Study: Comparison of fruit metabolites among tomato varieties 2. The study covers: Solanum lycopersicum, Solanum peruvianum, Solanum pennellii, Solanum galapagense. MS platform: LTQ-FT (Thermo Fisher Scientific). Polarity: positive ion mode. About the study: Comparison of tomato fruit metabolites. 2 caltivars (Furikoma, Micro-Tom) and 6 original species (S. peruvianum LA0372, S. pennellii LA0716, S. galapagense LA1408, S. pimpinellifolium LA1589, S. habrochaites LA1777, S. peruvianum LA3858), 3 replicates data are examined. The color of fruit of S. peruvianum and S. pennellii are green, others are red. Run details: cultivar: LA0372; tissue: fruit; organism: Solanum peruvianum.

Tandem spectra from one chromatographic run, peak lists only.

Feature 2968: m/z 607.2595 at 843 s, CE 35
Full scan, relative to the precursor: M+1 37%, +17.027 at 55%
363.1947 <83> | 395.2330 <999> | 396.2977 <108>

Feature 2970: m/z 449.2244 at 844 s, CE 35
200.2148 <58> | 204.1263 <73> | 212.2115 <77> | 228.1886 <135> | 229.0538 <194> | 246.0967 <999> | 431.0549 <108>

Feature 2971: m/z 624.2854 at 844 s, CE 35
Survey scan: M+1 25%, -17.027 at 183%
189.1487 <272> | 253.1671 <104> | 265.1436 <939> | 362.8981 <129> | 381.3156 <275> | 411.2669 <149> | 412.3539 <340> | 413.2661 <292> | 426.0998 <185> | 426.8477 <884> | 436.1932 <350> | 443.8095 <389> | 444.9271 <470> | 448.7861 <107> | 450.1911 <127> | 525.9761 <101> | 563.7359 <120> | 578.3203 <124> | 588.2148 <128> | 588.9461 <124> | 606.3031 <437> | 607.2980 <999>

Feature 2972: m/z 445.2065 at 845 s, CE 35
166.9328 <260> | 220.2411 <164> | 225.2707 <243> | 230.0698 <171> | 283.0850 <569> | 317.7424 <262> | 319.3380 <217> | 323.1001 <200> | 324.2268 <416> | 356.1389 <263> | 363.3293 <999> | 365.1952 <421> | 370.3558 <211> | 383.1237 <296> | 385.0759 <468> | 392.9682 <191> | 399.0115 <311> | 408.7668 <218> | 419.7376 <198> | 426.4087 <269> | 427.3344 <907> | 435.8237 <291>

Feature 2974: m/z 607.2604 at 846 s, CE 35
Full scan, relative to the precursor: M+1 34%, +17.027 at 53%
363.3430 <93> | 395.2095 <999> | 396.2513 <127>

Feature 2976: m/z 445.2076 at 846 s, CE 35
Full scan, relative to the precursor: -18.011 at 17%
151.1912 <67> | 250.2236 <46> | 283.1649 <470> | 283.9618 <44> | 305.1699 <55> | 319.1605 <55> | 323.7948 <141> | 348.1135 <67> | 363.1959 <999> | 364.0800 <95> | 365.1082 <263> | 365.7209 <53> | 379.2790 <45> | 395.1776 <82> | 398.6502 <67> | 399.2836 <195> | 401.0109 <193> | 404.0541 <222> | 409.9885 <45> | 417.0243 <164> | 427.2155 <202> | 428.7729 <154>

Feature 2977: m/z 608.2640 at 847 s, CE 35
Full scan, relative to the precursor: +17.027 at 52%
195.1463 <104> | 236.1997 <40> | 363.1846 <43> | 365.2125 <95> | 368.1253 <77> | 395.2847 <500> | 396.3882 <200> | 397.2831 <369> | 436.1954 <135> | 448.2512 <999> | 577.2513 <183>

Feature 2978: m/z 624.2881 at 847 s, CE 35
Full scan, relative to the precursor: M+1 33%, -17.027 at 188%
189.2094 <340> | 195.0188 <96> | 229.1656 <70> | 265.1191 <178> | 357.1964 <60> | 380.1417 <89> | 412.2612 <428> | 413.2889 <330> | 426.3304 <180> | 436.2667 <236> | 443.8583 <161> | 444.9427 <56> | 447.9982 <114> | 513.8212 <94> | 559.0072 <91> | 564.9943 <137> | 588.2923 <94> | 592.4549 <86> | 596.2315 <156> | 597.3734 <59> | 606.0428 <202> | 607.2884 <999>

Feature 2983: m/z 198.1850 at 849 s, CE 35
71.0731 <120> | 81.1046 <510> | 95.1212 <473> | 97.0481 <999> | 111.1197 <371> | 123.1655 <86> | 125.1520 <199> | 138.1000 <124> | 157.0487 <199> | 175.0169 <48> | 180.1150 <269> | 181.1389 <148> | 189.2109 <317>

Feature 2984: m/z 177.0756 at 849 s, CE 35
121.1316 <154> | 130.9019 <164> | 133.0988 <81> | 135.0177 <192> | 135.9952 <89> | 145.1657 <534> | 147.8468 <76> | 149.0339 <488> | 159.0520 <999> | 160.1796 <87> | 167.8059 <67>

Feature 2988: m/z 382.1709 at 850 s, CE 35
202.1195 <42> | 220.1305 <999> | 313.9070 <633>

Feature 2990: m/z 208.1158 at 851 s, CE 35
138.1577 <562> | 146.1033 <451> | 149.1460 <418> | 151.1507 <619> | 152.1109 <619> | 161.9118 <203> | 164.0046 <42> | 166.2053 <110> | 167.0854 <999> | 180.0740 <104> | 185.0118 <177> | 186.9245 <98> | 190.0220 <294> | 191.1548 <94>

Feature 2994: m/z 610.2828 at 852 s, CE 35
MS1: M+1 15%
195.0396 <131> | 196.1612 <42> | 236.1927 <80> | 365.2630 <69> | 366.3014 <118> | 368.1708 <76> | 369.2884 <98> | 397.2194 <434> | 398.3094 <999> | 436.1654 <46> | 437.2123 <120> | 448.1805 <511> | 449.1814 <949> | 578.2607 <377>

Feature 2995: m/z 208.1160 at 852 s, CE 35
89.1003 <212> | 90.0965 <121> | 96.9693 <53> | 133.0402 <91> | 138.0537 <800> | 145.1541 <131> | 146.0702 <213> | 149.1324 <352> | 151.0460 <243> | 152.0426 <999> | 162.0504 <139> | 165.1494 <44> | 166.1068 <297> | 167.0117 <886> | 180.1483 <170> | 184.9750 <181> | 190.0060 <290> | 199.0015 <204>

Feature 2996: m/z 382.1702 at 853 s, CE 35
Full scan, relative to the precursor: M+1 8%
220.1281 <755> | 313.0735 <55> | 313.9909 <999>

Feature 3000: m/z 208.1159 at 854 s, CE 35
90.0584 <75> | 107.0030 <41> | 132.0333 <67> | 133.1382 <208> | 134.0972 <185> | 136.0318 <67> | 138.1258 <530> | 145.0934 <155> | 146.1017 <259> | 148.1112 <60> | 149.1421 <220> | 151.1764 <551> | 152.0454 <999> | 162.0009 <306> | 167.1067 <626> | 176.1647 <43> | 177.2020 <146> | 180.2019 <146> | 184.9639 <72> | 190.2121 <576> | 191.2329 <207>

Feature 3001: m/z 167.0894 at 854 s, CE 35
120.2273 <150> | 121.1547 <999> | 150.0403 <51>

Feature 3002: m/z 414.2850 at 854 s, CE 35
166.1580 <267> | 173.0813 <77> | 249.1176 <999> | 345.9844 <158>

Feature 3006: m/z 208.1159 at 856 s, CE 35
121.9729 <52> | 133.1161 <162> | 134.1395 <161> | 138.0787 <418> | 148.0952 <58> | 149.0192 <361> | 150.1666 <134> | 151.0914 <469> | 152.1405 <851> | 162.0546 <306> | 166.1758 <448> | 167.0807 <999> | 179.2300 <75> | 180.1834 <217> | 187.2247 <56> | 190.1104 <441> | 191.1254 <41> | 193.1450 <81> | 199.1055 <40>

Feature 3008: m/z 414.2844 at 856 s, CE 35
166.1684 <347> | 173.0507 <111> | 249.1475 <999> | 327.1508 <48> | 345.9799 <194> | 396.1601 <48>

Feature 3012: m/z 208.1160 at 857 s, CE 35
104.0922 <58> | 133.0126 <218> | 138.1625 <815> | 145.1615 <119> | 147.8351 <198> | 149.0772 <414> | 151.1427 <523> | 162.1218 <283> | 164.0885 <120> | 165.2042 <141> | 167.0717 <999> | 173.2020 <72> | 176.1977 <77> | 180.0737 <292> | 185.0330 <628> | 190.1852 <299> | 191.0932 <78> | 198.9870 <279>

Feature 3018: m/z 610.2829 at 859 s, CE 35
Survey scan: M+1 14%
195.1043 <142> | 196.2062 <56> | 236.1255 <64> | 365.2575 <58> | 366.3046 <120> | 368.1080 <71> | 369.3027 <105> | 397.2521 <575> | 398.2302 <944> | 436.4359 <76> | 437.3244 <105> | 448.2126 <425> | 449.2260 <999> | 578.2313 <404> | 593.1251 <55>

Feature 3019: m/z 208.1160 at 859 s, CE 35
89.0979 <160> | 127.1548 <41> | 138.1137 <583> | 148.0777 <65> | 149.0767 <113> | 150.0899 <73> | 151.0949 <376> | 152.1666 <562> | 162.0889 <173> | 163.0438 <57> | 166.2082 <116> | 167.0901 <999> | 180.0586 <248> | 185.0021 <318> | 187.1605 <80> | 190.0455 <307> | 191.1184 <64> | 198.8626 <51>

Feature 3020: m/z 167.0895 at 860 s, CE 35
120.2120 <154> | 121.1535 <999> | 150.0484 <57>

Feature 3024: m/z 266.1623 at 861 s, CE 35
222.1136 <154> | 257.7937 <999>

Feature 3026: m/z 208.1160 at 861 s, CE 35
90.1075 <55> | 138.0841 <345> | 146.1633 <195> | 149.0934 <91> | 150.0266 <47> | 151.0034 <167> | 152.1998 <412> | 162.0327 <61> | 167.0959 <999> | 180.1357 <45> | 185.0647 <138> | 187.1893 <100> | 190.1563 <156> | 199.2445 <54>

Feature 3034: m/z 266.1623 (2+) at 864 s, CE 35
222.1894 <170> | 257.7399 <999> | 310.1855 <127>

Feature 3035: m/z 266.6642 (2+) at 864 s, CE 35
222.1346 <149> | 257.8033 <999> | 310.2205 <123>

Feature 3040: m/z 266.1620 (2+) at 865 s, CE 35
222.1490 <148> | 257.7892 <999> | 310.2501 <142>

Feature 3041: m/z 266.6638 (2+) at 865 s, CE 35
222.1288 <143> | 257.8357 <999> | 310.2422 <125>

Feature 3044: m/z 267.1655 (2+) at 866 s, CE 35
222.1650 <76> | 223.2151 <61> | 258.2674 <999> | 310.2531 <50> | 311.1874 <77>

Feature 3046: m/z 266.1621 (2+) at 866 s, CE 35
222.1590 <146> | 257.7288 <999> | 310.2129 <130>

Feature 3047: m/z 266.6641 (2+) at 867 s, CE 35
222.1073 <151> | 257.7937 <999> | 310.2291 <133>

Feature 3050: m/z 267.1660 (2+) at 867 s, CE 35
222.1539 <99> | 223.1497 <52> | 258.2454 <999> | 310.1674 <53> | 311.2391 <80>

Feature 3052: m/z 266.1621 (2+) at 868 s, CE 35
222.1259 <172> | 257.7577 <999> | 310.2175 <136>

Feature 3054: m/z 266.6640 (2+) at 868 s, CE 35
222.1540 <147> | 257.8192 <999> | 310.2049 <123>

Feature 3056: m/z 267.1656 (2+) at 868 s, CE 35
222.1615 <101> | 223.2320 <76> | 258.2644 <999> | 310.2296 <58> | 311.2123 <84>

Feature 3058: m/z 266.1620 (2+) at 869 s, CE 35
222.1164 <150> | 257.7514 <999> | 310.2490 <129>

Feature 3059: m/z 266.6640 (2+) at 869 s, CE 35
222.1677 <138> | 257.8117 <999> | 310.2695 <117>

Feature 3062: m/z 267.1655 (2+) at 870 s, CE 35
222.1594 <94> | 223.1677 <61> | 258.2671 <999> | 310.1562 <63> | 311.1965 <71>

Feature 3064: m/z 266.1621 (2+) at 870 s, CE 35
222.1363 <152> | 257.7921 <999> | 310.2070 <137>

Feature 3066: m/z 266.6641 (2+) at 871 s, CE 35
222.1989 <127> | 257.8149 <999> | 310.2569 <118>

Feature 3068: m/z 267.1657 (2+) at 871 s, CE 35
222.1335 <85> | 223.1459 <73> | 258.2595 <999> | 310.2753 <63> | 311.2712 <86>

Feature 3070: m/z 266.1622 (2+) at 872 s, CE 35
222.1215 <164> | 257.8050 <999> | 310.2479 <134>

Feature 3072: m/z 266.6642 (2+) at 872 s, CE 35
222.1054 <154> | 257.8103 <999> | 310.2466 <123>

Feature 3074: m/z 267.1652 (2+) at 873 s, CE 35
222.1397 <88> | 223.1640 <68> | 258.2221 <999> | 310.1447 <49> | 311.2287 <74>

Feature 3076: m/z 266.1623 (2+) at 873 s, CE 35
222.1484 <147> | 257.7980 <999> | 310.2401 <133>

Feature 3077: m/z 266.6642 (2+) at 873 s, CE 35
222.1508 <144> | 257.7794 <999> | 310.1999 <129>

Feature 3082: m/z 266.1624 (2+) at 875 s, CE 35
222.1616 <174> | 257.7495 <999> | 310.2313 <161>

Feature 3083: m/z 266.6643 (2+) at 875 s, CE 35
222.0830 <164> | 257.7982 <999> | 310.2032 <144>

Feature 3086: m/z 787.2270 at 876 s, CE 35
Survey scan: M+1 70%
302.1432 <52> | 317.0901 <913> | 479.0261 <268> | 625.0413 <999>

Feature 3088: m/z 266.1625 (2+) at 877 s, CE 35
222.1015 <166> | 257.7556 <999> | 310.2388 <137>

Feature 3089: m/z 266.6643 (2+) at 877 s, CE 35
222.1433 <157> | 257.8108 <999> | 310.2327 <119>

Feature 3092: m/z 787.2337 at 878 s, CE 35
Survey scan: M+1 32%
302.0822 <60> | 317.1513 <932> | 479.1182 <307> | 625.0906 <999>

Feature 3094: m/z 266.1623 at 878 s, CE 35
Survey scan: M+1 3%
177.0938 <41> | 222.1241 <152> | 257.7704 <999>

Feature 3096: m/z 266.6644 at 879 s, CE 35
177.1393 <52> | 222.1363 <148> | 248.1513 <44> | 257.8051 <999>

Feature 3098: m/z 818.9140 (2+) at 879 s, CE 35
472.2872 <136> | 571.3214 <114> | 666.0782 <358> | 680.0331 <893> | 680.9247 <173> | 722.5960 <298> | 736.5829 <999> | 744.5278 <248> | 778.0260 <867> | 779.0645 <139> | 786.4190 <854> | 787.0276 <956> | 800.6776 <107> | 801.4810 <276> | 994.4284 <133> | 1065.4558 <287> | 1066.5579 <168> | 1164.4946 <539> | 1165.5035 <322> | 1221.5112 <167> | 1222.5132 <124> | 1358.5522 <113>

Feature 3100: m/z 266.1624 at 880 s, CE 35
177.1349 <101> | 222.1590 <166> | 248.2045 <77> | 257.7276 <999>

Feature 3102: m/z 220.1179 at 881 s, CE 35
90.0856 <416> | 116.0482 <43> | 174.0393 <51> | 184.0707 <302> | 202.1116 <999>

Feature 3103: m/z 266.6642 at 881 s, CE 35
177.0968 <87> | 222.1698 <135> | 248.1734 <64> | 257.8035 <999>
